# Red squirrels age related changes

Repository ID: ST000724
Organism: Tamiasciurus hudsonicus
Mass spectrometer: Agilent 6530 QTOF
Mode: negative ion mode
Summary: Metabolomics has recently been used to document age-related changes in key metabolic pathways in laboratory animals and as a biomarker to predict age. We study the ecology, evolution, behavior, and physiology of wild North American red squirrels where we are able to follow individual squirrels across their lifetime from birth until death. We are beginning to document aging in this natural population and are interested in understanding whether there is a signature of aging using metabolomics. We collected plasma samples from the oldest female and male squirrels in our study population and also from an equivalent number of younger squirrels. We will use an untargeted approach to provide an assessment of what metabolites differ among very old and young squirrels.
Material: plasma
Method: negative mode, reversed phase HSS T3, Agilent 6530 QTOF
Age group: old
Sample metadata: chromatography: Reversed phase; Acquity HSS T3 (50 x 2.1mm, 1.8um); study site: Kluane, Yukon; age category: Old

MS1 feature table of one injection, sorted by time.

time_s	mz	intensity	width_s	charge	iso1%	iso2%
1311	784.480	1.4e3	2	-	-	-
1312	634.247	6.1e3	4	1	44	-
1312	620.276	5.9e3	5	-	-	-
1312	429.194	5.0e3	3	1	27	-
1312	698.291	4.5e3	4	1	37	-
1312	284.225	2.4e3	4	-	-	-
1312	398.180	1.6e3	5	-	-	-
1312	878.523	8.0e3	2	1	56	27
1312	502.295	5.9e3	3	1	33	-
1312	648.262	4.7e3	4	1	44	17
1312	516.288	2.8e3	3	-	-	-
1312	622.274	2.2e3	4	1	40	-
1312	692.274	2.0e3	3	1	46	-
1312	688.261	2.0e3	4	-	-	-
1312	497.295	1.5e3	3	-	-	-
1312	498.269	1.4e3	4	-	-	-
1312	215.032	1.4e3	28	-	-	-
1312	766.279	1.3e3	3	-	-	-
1313	243.197	4.7e3	3	1	19	-
1313	285.242	3.6e3	5	1	21	-
1313	331.213	2.8e3	4	-	-	-
1313	882.547	2.0e3	3	1	49	29
1313	991.579	3.5e3	3	1	75	31
1313	542.252	1.9e3	3	-	-	-
1314	697.433	3.4e3	5	-	-	-
1314	807.507	2.6e3	5	1	48	-
1314	739.415	2.4e3	2	-	-	-
1314	962.506	2.2e3	3	1	54	28
1314	484.324	1.7e3	3	-	-	-
1314	952.481	1.6e3	2	-	-	-
1314	422.109	1.6e3	6	-	-	-
1314	852.473	6.8e3	3	-	-	-
1314	436.164	3.7e3	5	-	-	-
1314	858.523	2.4e3	4	1	67	36
1314	743.272	2.2e3	3	1	49	-
1314	476.279	2.0e3	4	-	-	-
1314	525.132	1.9e3	5	-	-	-
1315	845.375	4.3e3	3	-	-	-
1315	153.868	4.2e3	3	-	-	-
1315	503.072	3.1e3	4	-	-	-
1315	517.115	2.5e3	5	1	47	22
1315	534.096	2.3e3	4	-	-	-
1315	512.093	1.5e3	3	-	-	-
1315	967.578	1.4e3	3	1	65	-
1315	199.805	7.0e3	2	-	-	-
1315	838.335	6.1e3	3	1	72	-
1315	475.132	5.5e3	3	1	27	-
1315	531.135	4.2e3	5	1	34	-
1315	134.893	4.0e3	48	-	-	-
1315	494.107	3.9e3	3	-	-	-
1315	880.276	3.8e3	3	1	44	-
1315	507.148	3.7e3	5	-	-	-
1315	835.351	3.4e3	4	1	60	57
1315	505.075	3.1e3	4	-	-	-
1315	440.197	3.0e3	3	1	27	-
1315	155.865	2.3e3	4	-	-	-
1315	675.359	1.7e3	4	-	-	-
1315	857.331	1.7e3	3	-	-	-
1315	305.180	1.6e3	3	-	-	-
1315	907.346	1.3e3	2	-	-	-
1316	503.141	2.2e3	6	-	-	-
1316	938.508	1.8e3	4	1	63	-
1316	515.096	1.6e3	4	-	-	-
1316	624.264	1.4e3	4	1	58	-
1316	727.447	8.6e3	3	1	45	21
1316	437.158	6.8e3	6	1	27	-
1316	513.176	5.5e3	6	1	33	-
1316	271.228	4.8e3	4	1	20	-
1316	506.128	4.3e3	4	-	-	-
1316	447.191	3.4e3	5	-	-	-
1316	749.431	2.6e3	3	1	48	-
1316	450.265	2.6e3	4	-	-	-
1316	610.247	2.2e3	7	1	47	-
1316	790.558	2.1e3	6	-	-	-
1316	581.163	1.7e3	5	-	-	-
1316	287.224	1.4e3	3	-	-	-
1317	305.248	5.4e3	4	1	22	-
1317	842.555	2.6e3	2	1	52	-
1317	155.107	2.1e3	3	-	-	-
1317	385.218	2.0e3	3	-	-	-
1317	575.152	1.4e3	4	1	37	-
1317	371.222	4.6e3	3	1	20	-
1317	606.304	4.0e3	4	1	31	-
1317	401.254	1.9e3	3	-	-	-
1317	293.212	1.7e3	4	-	-	-
1317	132.942	1.7e3	5	-	-	-
1317	609.364	1.6e3	9	1	49	-
1317	385.291	1.6e3	3	-	-	-
1318	465.282	5.3e3	3	-	-	-
1318	497.290	4.0e3	3	1	29	-
1318	102.934	1.3e3	6	-	-	-
1318	479.337	7.2e3	3	1	32	-
1318	433.295	6.5e3	5	1	28	-
1318	269.212	3.9e3	4	1	21	-
1318	309.174	3.9e3	14	-	-	-
1318	596.279	1.4e3	4	1	49	-
1319	369.221	2.8e3	7	-	-	-
1319	311.170	2.4e3	4	-	-	-
1319	441.302	2.1e3	4	1	41	-
1319	896.533	6.0e3	3	1	51	23
1319	621.362	1.8e3	4	-	-	-
1319	868.569	1.8e3	4	1	42	-
1319	948.629	1.7e3	4	-	-	-
1319	509.290	1.7e3	4	-	-	-
1320	622.291	8.2e3	4	1	34	36
1320	816.573	2.9e3	2	1	52	-
1320	690.278	2.9e3	4	-	-	-
1320	179.056	2.1e3	10	-	-	-
1320	960.634	1.9e3	2	1	60	-
1320	762.277	1.7e3	4	1	38	-
1320	636.262	7.9e3	4	1	41	18
1320	700.307	6.8e3	4	1	33	-
1320	694.289	3.4e3	4	1	44	-
1320	768.296	2.1e3	5	1	41	-
1320	363.222	1.5e3	3	-	-	-
1321	650.277	9.1e3	4	1	44	15
1321	712.263	1.9e3	4	1	33	-
1321	361.238	8.3e3	5	1	23	-
1321	173.926	4.6e3	7	-	-	-
1321	836.542	2.9e3	3	1	49	31
1321	570.362	2.4e3	2	-	-	-
1321	880.566	1.7e3	4	1	76	-
1322	129.937	4.1e3	5	-	-	-
1322	899.587	2.7e3	3	1	50	-
1322	279.231	2.3e3	5	-	-	-
1322	134.864	1.8e3	8	-	-	-
1322	102.936	1.4e3	3	-	-	-
1322	619.290	1.3e3	14	-	-	-
1322	337.238	7.7e3	3	1	24	-
1322	119.036	6.8e3	7	1	7	-
1322	314.119	5.7e3	3	1	30	-
1322	674.271	2.3e3	4	1	50	-
1322	857.532	2.2e3	5	-	-	-
1322	932.523	1.6e3	26	-	-	-
1322	933.532	1.6e3	27	1	46	-
1323	656.317	7.5e3	3	1	36	11
1323	957.593	5.0e3	3	1	53	18
1323	594.304	5.0e3	4	1	47	-
1323	131.944	4.8e3	42	-	-	-
1323	576.203	2.4e3	4	1	43	-
1323	602.300	2.4e3	3	-	-	-
1323	660.263	2.2e3	4	1	43	-
1323	128.950	2.2e3	12	-	-	-
1323	646.292	2.1e3	3	1	32	51
1323	285.116	2.1e3	3	-	-	-
1323	466.296	2.0e3	4	-	-	-
1323	724.302	2.0e3	3	-	-	-
1323	954.565	1.6e3	2	-	-	-
1323	598.250	1.5e3	4	-	-	-
1323	217.952	1.4e3	5	-	-	-
1323	923.586	1.4e3	3	1	71	-
1323	197.022	1.3e3	5	-	-	-
1323	155.003	1.3e3	7	-	-	-
1323	279.162	2.6e3	3	-	-	-
1323	534.238	2.2e3	3	-	-	-
1323	215.033	2.1e3	7	-	-	-
1323	498.319	1.9e3	3	1	48	-
1323	977.561	1.9e3	3	1	62	-
1323	132.941	1.9e3	5	-	-	-
1323	981.591	1.8e3	3	1	51	-
1323	98.939	1.7e3	11	-	-	-
1323	584.281	1.7e3	3	-	-	-
1324	163.897	3.1e3	9	-	-	-
1324	438.262	2.5e3	3	-	-	-
1324	119.908	2.3e3	10	-	-	-
1324	132.937	1.7e3	9	-	-	-
1324	146.926	1.7e3	11	-	-	-
1324	288.618	1.7e3	6	-	-	-
1324	558.241	1.6e3	3	-	-	-
1324	863.556	1.6e3	22	-	-	-
1324	569.277	1.5e3	3	-	-	-
1324	600.212	1.5e3	3	-	-	-
1324	448.248	1.4e3	5	-	-	-
1324	242.943	1.3e3	4	-	-	-
1325	552.329	3.9e3	4	1	40	-
1325	407.287	3.7e3	3	1	28	-
1325	279.165	2.8e3	3	1	17	-
1325	174.955	4.3e3	5	-	-	-
1325	101.935	3.9e3	12	-	-	-
1325	389.254	2.4e3	4	-	-	-
1325	389.163	1.9e3	3	-	-	-
1326	333.221	6.9e3	3	-	-	-
1326	861.551	4.8e3	13	1	52	-
1326	357.263	2.9e3	2	-	-	-
1326	540.331	1.8e3	5	-	-	-
1326	365.232	6.5e3	3	1	20	-
1326	435.311	3.9e3	3	-	-	-
1326	393.279	1.5e3	5	-	-	-
1327	349.238	8.4e3	4	1	25	-
1327	816.575	7.3e3	2	1	41	-
1327	636.262	7.0e3	3	1	40	-
1327	832.571	6.6e3	3	-	-	-
1327	700.308	5.2e3	2	-	-	-
1327	486.344	4.2e3	4	-	-	-
1327	840.513	4.1e3	3	1	51	-
1327	269.213	2.9e3	3	-	-	-
1327	426.172	2.4e3	3	-	-	-
1327	624.293	2.4e3	2	-	-	-
1327	694.289	2.2e3	3	1	50	-
1327	690.280	1.9e3	2	-	-	-
1327	712.262	1.5e3	3	-	-	-
1327	650.278	7.8e3	4	1	45	18
1327	227.201	5.0e3	4	1	20	-
1327	868.572	3.6e3	2	1	54	-
1327	699.436	2.8e3	2	-	-	-
1327	621.366	2.4e3	4	-	-	-
1327	790.527	2.1e3	2	-	-	-
1328	701.447	7.1e3	3	1	36	55
1328	401.290	6.0e3	5	1	30	-
1328	382.183	4.2e3	7	-	-	-
1328	401.150	2.4e3	3	-	-	-
1328	383.224	2.0e3	5	-	-	-
1328	213.186	2.0e3	4	-	-	-
1328	669.423	1.5e3	2	-	-	-
1328	619.492	1.5e3	3	-	-	-
1328	403.143	2.7e3	3	-	-	-
1328	652.435	2.4e3	3	-	-	-
1328	653.442	1.9e3	3	-	-	-
1329	399.183	2.7e3	2	-	-	-
1329	479.298	4.9e3	3	-	-	-
1329	386.198	3.6e3	4	-	-	-
1330	581.312	1.6e3	3	-	-	-
1330	576.203	4.6e3	3	1	37	-
1330	279.233	2.5e3	4	1	24	-
1331	977.566	7.3e3	3	1	59	18
1331	295.228	4.9e3	4	1	22	-
1331	399.188	3.2e3	3	1	42	-
1331	431.300	2.5e3	3	-	-	-
1331	410.141	1.9e3	3	-	-	-
1331	600.203	1.6e3	3	-	-	-
1331	469.318	6.1e3	3	-	-	-
1331	798.524	3.1e3	4	-	-	-
1331	490.296	2.6e3	4	1	52	-
1331	822.525	1.5e3	3	1	52	-
1332	480.312	5.7e3	4	-	-	-
1332	626.277	4.9e3	4	1	39	-
1332	225.185	4.4e3	3	1	14	-
1332	545.272	2.2e3	3	-	-	-
1332	460.286	2.1e3	3	-	-	-
1332	441.319	1.6e3	4	-	-	-
1332	311.255	1.4e3	5	-	-	-
1332	365.267	5.9e3	2	-	-	-
1332	862.565	3.7e3	3	-	-	-
1332	351.253	2.9e3	4	-	-	-
1332	451.305	2.5e3	5	-	-	-
1332	947.608	2.4e3	2	-	-	-
1332	428.188	1.7e3	4	-	-	-
1333	397.295	8.7e3	3	1	27	-
1333	844.579	3.1e3	3	1	55	26
1333	868.569	2.8e3	3	-	-	-
1333	931.522	2.8e3	9	-	-	-
1333	598.290	2.7e3	4	-	-	-
1333	546.319	2.5e3	3	-	-	-
1333	366.268	2.5e3	3	-	-	-
1333	455.268	2.5e3	8	1	33	-
1333	870.581	1.9e3	5	1	50	-
1333	600.286	1.3e3	4	-	-	-
1333	331.263	2.7e3	3	-	-	-
1333	305.248	2.5e3	3	-	-	-
1333	371.225	2.1e3	2	-	-	-
1333	357.219	2.1e3	4	-	-	-
1333	319.159	2.0e3	6	-	-	-
1333	894.584	1.8e3	2	1	62	-
1334	433.292	3.7e3	4	-	-	-
1334	595.383	3.2e3	5	1	38	-
1334	622.293	2.7e3	5	-	-	-
1334	700.307	2.2e3	5	1	37	-
1334	342.114	2.2e3	3	-	-	-
1334	128.950	1.9e3	7	-	-	-
1334	624.289	1.5e3	5	-	-	-
1334	134.865	1.4e3	9	-	-	-
1334	620.320	1.3e3	6	-	-	-
1334	580.316	7.3e3	4	-	-	-
1334	862.553	3.4e3	5	-	-	-
1334	134.893	3.0e3	5	-	-	-
1334	369.238	2.7e3	4	-	-	-
1334	163.897	1.8e3	6	-	-	-
1334	932.529	1.6e3	6	-	-	-
1334	325.193	1.6e3	4	-	-	-
1334	136.892	1.5e3	4	-	-	-
1334	380.262	1.3e3	5	-	-	-
1335	144.923	8.0e3	6	1	17	17
1335	381.260	4.8e3	5	1	29	-
1335	658.335	3.4e3	4	1	32	-
1335	582.316	2.8e3	3	-	-	-
1335	279.164	1.8e3	6	-	-	-
1335	933.535	1.8e3	9	-	-	-
1335	110.976	1.6e3	6	-	-	-
1335	275.169	1.4e3	7	-	-	-
1335	882.585	6.1e3	3	1	54	21
1335	174.955	3.4e3	4	-	-	-
1335	908.600	3.1e3	3	-	-	-
1335	119.908	1.7e3	5	-	-	-
1335	117.928	1.6e3	6	-	-	-
1335	288.621	1.4e3	5	-	-	-
1336	399.233	8.2e3	3	-	-	-
1336	335.229	3.1e3	2	-	-	-
1336	397.169	2.4e3	5	1	39	-
1336	463.181	2.0e3	3	-	-	-
1336	389.162	1.8e3	6	-	-	-
1336	411.307	1.8e3	4	-	-	-
1336	215.032	1.6e3	5	-	-	-
1336	446.180	1.6e3	5	-	-	-
1336	391.101	1.3e3	5	-	-	-
1336	333.221	6.1e3	8	-	-	-
1336	407.278	2.3e3	4	1	21	-
1336	361.237	1.6e3	3	-	-	-
1336	98.939	1.4e3	7	-	-	-
1337	612.263	6.6e3	7	-	-	-
1337	614.347	5.8e3	3	1	34	-
1337	676.307	4.5e3	2	1	36	-
1337	598.291	4.5e3	2	-	-	-
1337	860.585	4.2e3	2	-	-	-
1337	577.376	4.0e3	3	-	-	-
1337	426.171	3.3e3	3	-	-	-
1337	629.520	2.6e3	4	1	52	-
1337	615.348	2.6e3	4	-	-	-
1337	670.291	2.5e3	2	-	-	-
1337	600.299	1.9e3	4	-	-	-
1337	343.250	1.5e3	4	-	-	-
1337	666.280	1.4e3	2	-	-	-
1337	744.294	1.4e3	6	-	-	-
1337	792.577	8.9e3	3	1	54	-
1337	626.277	8.2e3	6	1	36	-
1337	376.156	3.5e3	3	-	-	-
1337	409.276	3.5e3	3	-	-	-
1337	487.295	3.4e3	8	1	34	-
1337	461.327	2.7e3	3	1	38	-
1337	643.533	2.2e3	3	1	51	-
1337	697.421	2.0e3	2	-	-	-
1338	714.505	1.7e3	18	1	44	-
1339	343.083	5.2e3	4	1	26	-
1339	271.228	8.6e3	3	1	15	-
1339	380.278	1.3e3	3	-	-	-
1340	645.491	9.2e3	4	1	45	17
1340	389.270	4.0e3	7	-	-	-
1340	956.552	3.8e3	2	1	96	-
1340	703.339	2.3e3	3	1	50	-
1340	371.280	1.8e3	4	-	-	-
1340	327.254	9.0e3	3	-	-	-
1340	820.554	3.7e3	3	1	57	-
1340	295.228	3.3e3	4	1	24	-
1340	520.268	2.4e3	5	-	-	-
1340	621.395	1.9e3	2	-	-	-
1340	822.575	1.4e3	3	-	-	-
1341	973.627	8.6e3	3	1	61	-
1341	844.550	3.3e3	3	1	59	-
1341	428.132	2.3e3	5	-	-	-
1341	908.600	1.8e3	3	-	-	-
1341	512.344	1.4e3	3	-	-	-
1341	688.262	1.4e3	6	-	-	-
1341	421.295	1.4e3	8	-	-	-
1341	997.625	5.8e3	3	1	54	-
1341	800.509	2.3e3	5	1	56	-
1341	506.322	1.4e3	4	-	-	-
1342	423.311	7.7e3	4	1	29	-
1342	325.273	5.2e3	4	1	28	-
1342	676.301	5.0e3	4	1	39	-
1342	365.267	3.9e3	4	1	26	-
1342	598.290	3.4e3	4	-	-	-
1342	342.265	1.9e3	2	-	-	-
1342	600.296	1.5e3	5	-	-	-
1342	666.279	1.3e3	4	-	-	-
1342	658.334	8.2e3	4	1	34	14
1342	564.330	6.6e3	5	1	35	-
1342	460.284	2.8e3	3	-	-	-
1342	313.272	2.1e3	5	-	-	-
1342	570.288	2.0e3	2	1	40	-
1342	662.278	1.9e3	4	1	38	-
1342	380.131	1.9e3	3	-	-	-
1342	648.308	1.7e3	2	-	-	-
1342	670.388	1.7e3	3	1	42	-
1342	435.304	1.6e3	5	-	-	-
1342	850.529	1.6e3	4	1	53	-
1342	932.531	1.3e3	7	-	-	-
1343	409.306	5.7e3	3	-	-	-
1343	578.345	2.7e3	4	1	44	-
1343	433.294	2.5e3	5	-	-	-
1343	447.310	2.2e3	4	1	27	-
1343	863.557	2.1e3	2	1	54	-
1343	599.316	1.9e3	6	-	-	-
1343	323.172	1.6e3	6	-	-	-
1343	119.908	1.6e3	4	-	-	-
1343	744.294	1.4e3	3	-	-	-
1343	313.169	1.3e3	5	-	-	-
1343	682.334	7.2e3	3	1	36	-
1343	367.243	7.0e3	3	1	30	44
1343	381.259	5.4e3	4	1	32	49
1343	241.216	3.2e3	4	-	-	-
1343	174.954	2.7e3	4	-	-	-
1343	163.898	2.2e3	5	-	-	-
1343	874.528	1.8e3	3	1	58	-
1343	136.892	1.7e3	4	-	-	-
1343	132.939	1.5e3	4	-	-	-
1343	98.939	1.4e3	4	-	-	-
1343	275.170	1.3e3	3	-	-	-
1343	145.925	1.3e3	6	-	-	-
1344	451.307	9.2e3	3	-	-	-
1344	341.270	6.3e3	3	1	27	-
1344	441.280	6.0e3	3	-	-	-
